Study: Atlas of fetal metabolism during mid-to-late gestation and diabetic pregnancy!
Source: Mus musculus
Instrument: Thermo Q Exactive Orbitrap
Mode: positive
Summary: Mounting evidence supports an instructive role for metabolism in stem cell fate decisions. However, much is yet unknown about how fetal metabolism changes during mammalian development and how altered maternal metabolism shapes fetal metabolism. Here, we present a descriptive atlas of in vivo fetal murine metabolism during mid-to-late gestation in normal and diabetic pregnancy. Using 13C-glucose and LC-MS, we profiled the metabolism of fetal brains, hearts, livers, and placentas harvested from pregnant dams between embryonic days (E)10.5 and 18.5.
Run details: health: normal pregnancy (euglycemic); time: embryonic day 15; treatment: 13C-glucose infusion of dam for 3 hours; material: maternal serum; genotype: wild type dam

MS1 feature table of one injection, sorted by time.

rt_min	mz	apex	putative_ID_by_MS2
7.36	131.053	4.2e6
7.36	132.059	2.9e6
7.36	215.069	2.1e6
7.36	251.036	1.6e6
7.36	132.081	1.4e6
7.36	143.048	1.2e6
7.36	147.069	1.0e6
7.36	132.083	9.3e5
7.36	132.096	5.7e5
7.36	108.011	5.1e5
7.41	132.093	2.3e6
7.41	148.073	1.5e6
7.41	147.125	8.8e5
7.41	129.066	4.6e5
7.41	132.069	4.5e5
7.46	132.057	5.5e6
7.46	93.065	2.7e6
7.46	147.096	2.1e6
7.46	147.070	1.4e6
7.46	147.082	1.2e6
7.46	147.101	5.2e5
7.46	147.052	4.9e5
7.46	147.084	4.6e5
7.46	148.100	4.2e5
7.51	147.076	2.0e8	Glutamine, C5H10N2O3 [M+H]+
7.51	148.079	4.0e7
7.51	149.083	3.2e7
7.51	130.050	2.6e7
7.51	150.086	1.2e7	C4H12N3O3+
7.51	131.053	6.0e6
7.51	293.144	1.2e6
7.51	84.045	8.2e5
7.51	132.035	6.0e5
7.51	294.148	4.8e5
7.51	169.058	4.6e5
7.51	295.151	4.4e5
7.51	101.071	4.1e5	C4H9N2O+
7.56	133.060	3.8e6
7.56	190.118	3.7e6
7.56	147.071	1.3e6
7.61	147.057	1.6e6
7.61	147.029	1.4e6
7.66	446.185	2.0e6	C16H32NO13+
7.66	456.058	7.1e5
7.71	511.107	3.0e6
7.71	517.127	6.0e5
7.71	477.113	4.3e5
7.71	219.097	4.1e5
7.76	217.081	8.2e6	C8H13N2O5+
7.80	190.071	1.2e6
7.80	292.960	7.9e5
7.80	288.074	5.9e5
7.85	293.083	2.0e6
7.85	331.028	1.9e6
7.85	293.041	1.9e6
7.85	293.231	1.5e6
7.85	331.104	9.8e5
7.85	331.017	6.7e5
7.85	331.117	4.8e5
7.90	293.097	2.7e8	EDTA, C10H16N2O8 [M+H]+
7.90	331.044	2.3e8
7.90	661.081	3.8e7
7.90	496.062	2.0e7
7.90	372.070	1.8e7
7.90	645.103	5.9e6
7.90	349.054	5.7e6
7.90	335.037	4.8e6
7.90	186.539	3.2e6
7.90	488.074	2.5e6
7.90	661.582	2.4e6
7.90	73.453	2.1e6
7.90	160.060	1.7e6	C6H10NO4+
7.90	826.099	1.7e6
7.90	436.086	1.7e6
7.90	653.092	1.6e6
7.90	665.073	1.4e6
7.90	390.081	1.3e6
7.90	991.118	1.3e6
7.90	818.111	8.2e5
7.90	975.140	8.2e5
7.90	175.031	5.3e5
7.90	73.274	5.0e5
7.90	82.760	4.4e5
7.90	339.034	4.3e5
7.90	498.561	4.3e5
7.95	315.066	2.4e7
7.95	293.150	2.1e6
7.95	498.058	1.9e6
7.95	106.050	1.9e6	C3H7NO3 [M+H]+
7.95	331.108	1.6e6
7.95	331.065	1.1e6
7.95	293.234	1.1e6
7.95	331.208	8.8e5
7.95	293.119	6.5e5
7.95	331.062	6.5e5
7.95	330.972	6.0e5
7.95	331.070	5.0e5
7.95	293.065	4.5e5
8.00	293.114	1.7e6
8.00	293.111	1.3e6
8.00	406.076	9.3e5
8.00	415.051	6.0e5
8.00	353.026	5.8e5
8.00	829.095	4.9e5
8.00	293.164	4.4e5
8.05	499.058	3.3e6
8.05	497.055	1.4e6
8.05	293.037	9.0e5
8.05	148.060	8.5e5
8.05	330.985	4.0e5
8.10	184.073	1.3e6	C5H15NO4P+
8.16	176.103	1.9e7	Citrulline, C6H13N3O3 [M+H]+
8.16	159.076	2.7e6
8.16	160.079	6.1e5
8.21	162.076	1.6e6
8.21	118.061	1.2e6
8.21	176.055	4.8e5
8.26	355.010	3.1e6
8.26	359.006	1.1e6
8.26	346.009	8.3e5
8.26	118.086	7.8e5
8.31	315.079	7.0e6
8.42	350.014	2.4e6
8.42	276.118	1.0e6	C10H18N3O6+
8.47	349.017	2.2e6
8.47	192.032	7.8e5
8.47	351.011	7.0e5
8.57	241.031	1.9e6	Cystine, C6H12N2O4S2 [M+H]+
8.62	372.189	7.6e5
8.72	293.148	1.1e6
8.72	331.105	6.9e5
8.77	293.234	7.0e5
8.82	331.044	1.4e8
8.82	661.081	1.4e7
8.82	372.070	1.3e7
8.82	496.062	5.4e6
8.82	349.054	3.0e6
8.82	335.037	2.9e6
8.82	186.539	1.7e6
8.82	292.961	9.8e5
8.82	390.081	8.4e5
8.82	73.453	7.2e5
8.82	488.074	7.1e5
8.82	661.583	6.2e5
8.82	653.092	4.5e5
8.82	826.099	4.1e5
8.88	645.103	2.4e6
8.88	331.023	1.1e6
8.88	330.974	7.5e5
8.88	331.205	6.8e5
8.88	665.073	5.8e5
8.88	293.049	5.6e5
8.93	315.067	1.5e7
8.93	293.152	1.7e6
8.93	293.111	8.4e5
8.98	293.097	2.5e8	EDTA, C10H16N2O8 [M+H]+
8.98	429.021	1.4e7
8.98	160.060	1.6e6	C6H10NO4+
8.98	759.057	1.3e6
8.98	73.274	4.7e5
8.98	102.054	4.5e5
9.03	293.084	1.7e6
9.03	526.997	1.7e6
9.03	413.043	1.6e6
9.03	293.231	1.2e6
9.03	292.967	1.2e6
9.03	293.156	8.0e5
9.03	293.165	6.3e5
9.03	743.079	4.6e5
9.03	293.060	4.5e5
9.03	293.130	4.1e5
9.13	293.065	4.1e5
9.18	293.037	5.4e5
9.18	74.097	4.2e5
9.33	104.107	1.9e6	C5H14NO [M]+
9.33	118.086	7.6e5
9.39	337.171	5.5e5
9.39	309.165	4.0e5
9.44	309.092	5.1e5
9.55	104.107	6.9e6	C5H14NO [M]+
9.55	427.094	1.1e6
9.60	175.144	1.2e6	C8H19N2O2+
9.66	471.005	4.3e5
10.00	203.150	4.1e6	C8H19N4O2+
10.24	100.112	1.7e6	C6H14N+
10.29	367.134	4.8e5
10.41	293.097	3.1e6	EDTA, C10H16N2O8 [M+H]+
10.46	248.021	4.9e5
10.69	210.061	3.2e6	Citric acid, C6H8O7 [M+NH4]+
10.69	211.064	9.1e5
10.69	189.159	7.8e5	C9H21N2O2+
10.69	212.068	5.3e5
10.75	215.016	2.6e6
10.75	216.019	7.1e5
10.75	297.056	6.0e5
10.75	217.022	4.5e5
10.86	191.139	8.2e5
10.97	133.097	5.9e6
10.97	116.071	1.4e6	C5H9NO2 [M+H]+
10.97	115.087	5.3e5
